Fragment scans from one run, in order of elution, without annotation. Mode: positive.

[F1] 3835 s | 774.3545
184.0749 100.0
185.0692 3.0
390.3039 4.2
589.7311 2.2
632.7520 7.6
633.7247 33.4
731.6187 2.6
755.8606 7.4
756.7771 8.9
757.8120 2.4

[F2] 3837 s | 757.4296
184.1176 36.8
184.9514 6.4
340.0521 7.8
342.0468 22.9
343.1538 12.2
379.4282 25.9
380.4535 63.4
573.6458 6.3
615.7850 6.5
625.9495 6.9
640.8196 7.6
697.6251 31.7
698.7970 11.1
699.9355 11.9
722.0039 7.2
738.9409 51.6
739.8503 100.0
740.5331 98.7

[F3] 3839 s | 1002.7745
549.6203 8.4
550.5973 10.7
577.6292 3.3
578.7133 6.3
616.6058 3.5
625.6746 3.4
629.7736 5.3
642.8070 6.4
644.7526 2.6
660.7944 40.2
678.6964 7.5
695.6591 3.8
917.8602 3.2
943.1405 5.0
945.0233 4.9
970.9602 3.1
984.9244 100.0
985.8170 3.4

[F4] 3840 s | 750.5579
184.0011 100.0
185.0865 21.0
186.0535 4.3
359.3317 4.5
361.3026 9.7
364.2455 51.7
365.3083 6.3
387.2646 26.4
390.2949 38.7
392.3948 19.4
536.7034 3.4
609.5897 11.7
626.6776 10.0
694.7252 3.9
715.7894 4.0
731.7267 6.7
732.7131 35.2
733.8356 4.4

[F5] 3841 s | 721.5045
184.0201 95.8
185.0090 20.6
296.2599 7.3
534.6391 60.5
535.6482 100.0
536.7013 35.9
550.7056 6.6
567.8212 3.7
579.5734 6.0
580.5968 5.7
594.5462 4.8
647.7010 4.7
660.6134 4.1
661.6550 6.2
688.8995 4.7
702.8096 29.4
703.7655 23.0
704.7126 6.0

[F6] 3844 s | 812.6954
184.0567 74.7
184.9596 4.5
207.9680 21.5
393.4500 3.1
511.4648 5.2
605.7666 19.5
627.6611 100.0
629.6481 4.4
631.8265 4.1
632.7678 12.6
671.7626 40.4
714.7726 12.1
725.6006 24.9
752.7253 3.4
753.7588 35.3
794.0022 3.0
794.8480 41.1
795.8470 3.4

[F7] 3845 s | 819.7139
124.9996 3.6
184.0730 100.0
185.0766 25.6
186.0774 12.9

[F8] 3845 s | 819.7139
184.0828 100.0
185.0608 32.2
186.0528 15.2
187.0885 2.4
355.1469 2.0
356.1209 3.1
759.8876 3.6
760.8271 5.0
801.1016 3.2
801.8920 25.5

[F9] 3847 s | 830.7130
184.0594 100.0
185.0252 12.0
687.7808 5.4
688.8003 8.1
689.7815 73.4
771.5592 6.1
787.7218 5.5
812.0681 4.0
812.9021 34.2
813.9856 2.0

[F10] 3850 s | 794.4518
184.0730 28.5
252.2681 13.2
264.2681 100.0
282.2787 11.5
368.3875 2.7
616.6369 2.5

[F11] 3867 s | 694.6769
579.6874 2.4
606.6464 2.1
618.6685 5.8
631.6865 2.4
635.8627 2.4
636.6657 25.0
638.7021 2.1
658.8309 5.5
659.8199 8.2
675.7738 10.2
676.7828 100.0
677.7512 54.5

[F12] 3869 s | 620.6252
250.2641 8.9
251.2507 11.8
264.2800 24.4
265.2692 36.1
266.2449 12.1
282.2834 4.2
283.3448 4.5
284.2933 2.4
354.3920 2.8
356.4007 2.1
589.7759 4.1
590.7276 15.3
592.7621 4.6
600.7646 2.3
601.7535 26.8
602.6917 100.0
603.4020 4.6

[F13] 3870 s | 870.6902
184.0665 100.0
185.0887 2.5
504.5312 2.2
606.6355 3.6
685.7468 17.7
794.8129 2.1
810.9023 4.4
811.7780 8.0
812.7791 5.7
851.8658 4.4
852.9478 11.3

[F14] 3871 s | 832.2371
149.0446 32.5
167.0551 8.9
184.0730 17.9
221.0840 36.4
225.0425 19.4
239.0945 23.5
266.9983 2.9
281.0506 27.7
285.0091 22.3
299.0611 47.1
341.0169 13.5
344.9760 9.4
355.0694 100.0
359.0278 26.5
400.9839 8.4
415.0357 21.8
418.9944 5.0
429.0881 6.2

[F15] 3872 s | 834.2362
149.0444 55.0
167.0549 16.2
184.0726 27.6
221.0836 52.4
225.0422 31.6
239.0942 31.1
281.0502 36.0
285.0085 31.1
299.0607 61.7
300.0612 18.8
301.0576 23.0
355.0688 100.0
356.0692 48.7
357.0664 67.2
359.0272 29.1
361.0244 18.7
415.0349 16.4
417.0334 20.8

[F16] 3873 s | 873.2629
184.0827 100.0
185.0326 20.8
599.7367 22.9
687.7360 67.9
688.9391 11.1
731.8708 8.5
785.2535 13.2
813.0424 16.7
813.7526 98.8
814.8756 63.7
817.7870 17.3
826.9347 9.2
829.8223 9.7
837.9634 7.6
841.9478 7.0
855.0127 64.4
855.8678 46.9
856.8303 8.5

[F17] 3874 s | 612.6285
191.0873 8.2
221.0915 4.1
262.2478 100.0
264.2753 25.6
281.0875 4.3
283.0819 5.1
355.0959 45.0
356.0970 32.9
357.0998 77.1
368.4509 5.1
373.0892 5.1
547.7311 6.5
559.6490 5.1
577.6892 5.6
579.2983 5.3
593.7755 7.1
594.7085 30.5
595.5933 9.5

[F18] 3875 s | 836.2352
149.0444 60.1
184.0728 85.7
221.0837 43.9
225.0423 24.2
239.0943 25.6
281.0505 26.0
283.0481 27.4
287.0061 24.2
299.0609 45.6
300.0617 26.7
301.0580 44.6
355.0690 51.8
356.0688 48.5
357.0665 100.0
358.0661 41.5
359.0602 23.9
361.0248 30.6
652.5989 46.6

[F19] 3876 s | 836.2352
281.1516 16.0
282.0454 13.5
283.0780 22.3
355.0998 50.3
356.1127 51.9
357.1045 100.0
358.1047 41.5
359.0870 26.3
431.2022 12.4
432.0974 8.3
433.1714 7.8
505.2269 16.1
506.1386 9.2
507.1393 10.3
651.6470 10.8
776.7439 56.3
777.7588 27.1
819.1840 9.1

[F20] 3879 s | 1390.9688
738.6968 47.9
755.5791 50.2
768.6693 36.2
779.9237 33.7
782.5503 40.3
1024.8414 89.9
1025.9340 46.4
1187.0446 100.0
1187.9843 60.1
1204.1974 37.9
1318.6697 44.3
1328.5886 34.2
1331.0593 37.8
1338.5762 34.8
1347.3877 47.7
1359.4279 44.0
1372.6959 34.3
1373.3417 80.9

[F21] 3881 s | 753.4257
340.0003 20.1
361.3866 35.7
362.3218 4.4
364.3250 2.5
379.3946 100.0
392.4149 13.5
393.3294 12.4
612.7548 2.3
622.7450 4.5
655.5253 2.2
696.6948 7.0
697.6650 8.2
735.0439 10.7
736.2650 50.5

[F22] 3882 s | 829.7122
184.0401 100.0
184.7950 4.2
667.8920 2.7
687.7367 5.5
688.7557 85.8
811.8589 29.9

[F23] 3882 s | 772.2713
147.0653 3.6
149.0446 60.3
167.0550 17.0
184.0729 81.3
207.0319 5.5
209.0110 3.7
221.0839 100.0
225.0424 81.5
227.0214 4.2
239.0944 62.8
281.0505 30.4
285.0091 3.8
295.1025 29.0
299.0610 49.1
313.1129 5.8
355.0692 12.2
359.0279 2.9
369.1210 11.2

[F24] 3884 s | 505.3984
109.1411 8.3
111.1198 6.1
123.1053 9.5
125.1384 6.2
137.1182 6.9
151.1346 13.1
165.1914 7.3
179.1729 5.3
193.2079 8.8
253.2383 6.6
267.3325 7.6
281.2049 10.7
337.4009 11.7
351.4241 12.8
417.3410 6.7
473.4580 5.8
487.5652 100.0
488.4991 14.7

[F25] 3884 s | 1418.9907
397.4484 26.3
575.5887 48.7
791.0074 37.7
800.5135 23.5
812.8170 22.9
843.5291 58.4
845.5835 40.2
854.6431 49.2
872.6265 81.8
1162.2722 27.1
1217.1803 35.6
1237.6707 28.3
1347.0848 38.4
1359.9821 48.4
1361.2776 29.3
1397.7545 31.9
1401.0415 100.0
1402.2412 60.6

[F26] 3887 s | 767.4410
183.9743 4.8
340.0218 17.5
375.4275 33.8
393.3907 100.0
586.7295 3.1
625.6608 8.0
626.6241 27.9
636.8805 3.1
650.7688 5.8
693.6910 2.5
707.6017 3.7
709.7942 2.4
710.6891 6.4
711.6636 20.9
723.6503 4.9
748.8395 9.3
749.8818 38.7
750.5811 26.0

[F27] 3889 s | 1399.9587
575.5878 45.5
675.7298 56.9
747.7279 57.0
765.5688 61.4
823.6748 50.9
826.7334 52.0
837.4789 48.3
848.6088 47.5
849.6432 56.7
851.6401 99.6
879.4424 56.1
1051.8855 46.1
1145.8157 64.0
1209.9154 50.2
1340.2058 61.6
1375.4176 48.7
1382.3346 100.0
1384.2555 74.0

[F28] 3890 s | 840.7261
124.9997 2.4
146.9813 8.3
184.0729 100.0
185.0765 3.4
207.9971 3.7
656.6266 3.9
657.6313 20.8
775.5366 2.1
781.6232 14.3

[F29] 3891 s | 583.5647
187.2025 2.2
191.1669 2.3
229.1890 5.1
300.3542 5.6
301.3174 2.7
311.3218 2.9
313.3134 14.6
523.5757 3.2
526.8417 2.6
527.4908 8.1
537.7810 2.3
548.6256 9.7
564.7657 13.1
565.6627 100.0
566.6049 19.0

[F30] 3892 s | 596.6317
173.1270 6.0
201.1499 21.8
239.2544 8.1
240.2948 7.8
268.3127 26.6
295.3668 16.4
296.3484 36.7
312.3752 7.9
328.3776 13.8
521.7602 8.1
538.6795 16.0
543.7029 9.5
560.7504 25.9
561.7184 23.2
562.7534 5.8
577.7584 20.7
578.7411 100.0
579.6876 86.1

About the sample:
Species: Homo sapiens
Mass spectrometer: LTQ Orbitrap Velos
Study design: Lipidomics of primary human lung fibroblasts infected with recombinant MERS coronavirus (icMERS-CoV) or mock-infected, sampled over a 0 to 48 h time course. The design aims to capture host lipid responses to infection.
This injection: method: lipidomics LC-MS/MS, HSST3 column, positive mode; treatment: mock infection (control); time: 48 h; material: primary lung fibroblasts
Data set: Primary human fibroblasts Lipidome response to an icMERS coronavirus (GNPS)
